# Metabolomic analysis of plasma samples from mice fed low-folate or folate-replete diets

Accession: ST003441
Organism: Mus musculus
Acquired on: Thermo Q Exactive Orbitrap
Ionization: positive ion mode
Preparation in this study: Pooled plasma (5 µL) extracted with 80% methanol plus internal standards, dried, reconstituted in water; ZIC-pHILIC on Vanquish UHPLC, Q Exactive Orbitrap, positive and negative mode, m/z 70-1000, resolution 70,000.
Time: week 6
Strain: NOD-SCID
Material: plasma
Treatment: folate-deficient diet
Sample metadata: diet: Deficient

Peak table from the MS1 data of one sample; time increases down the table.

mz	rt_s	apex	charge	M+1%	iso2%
782.937	508	2.7e5	-	-	-
245.074	508	2.2e5	-	-	-
203.103	508	2.1e5	-	-	-
758.715	508	1.9e5	-	-	-
203.015	509	4.9e5	-	-	-
706.895	509	4.5e5	-	-	-
641.210	509	3.3e5	-	-	-
90.055	509	2.9e5	-	-	-
988.923	509	2.4e5	-	-	-
782.987	509	1.8e5	-	-	-
230.102	509	1.2e5	-	-	-
215.139	509	1.2e5	-	-	-
853.495	511	4.6e5	-	-	-
674.945	511	4.4e5	-	-	-
826.267	511	3.4e5	-	-	-
262.128	511	3.4e5	-	-	-
853.432	512	4.9e5	-	-	-
134.081	512	3.5e5	-	-	-
646.862	512	2.4e5	-	-	-
292.035	512	2.0e5	-	-	-
416.155	512	1.4e5	-	-	-
142.086	512	1.1e5	-	-	-
212.177	513	3.5e5	-	-	-
853.307	513	3.0e5	-	-	-
219.027	513	2.6e5	-	-	-
641.353	513	1.8e5	-	-	-
742.341	513	1.8e5	-	-	-
853.558	514	4.8e5	-	-	-
247.140	514	1.2e5	-	-	-
163.060	515	6.1e5	-	-	-
150.091	515	4.7e5	-	-	-
212.109	515	3.3e5	-	-	-
212.016	515	3.2e5	-	-	-
295.129	515	2.7e5	-	-	-
318.938	515	2.5e5	-	-	-
674.670	515	1.7e5	-	-	-
154.098	515	1.5e5	-	-	-
212.087	516	7.2e5	-	-	-
669.179	516	2.9e5	-	-	-
641.497	516	2.3e5	-	-	-
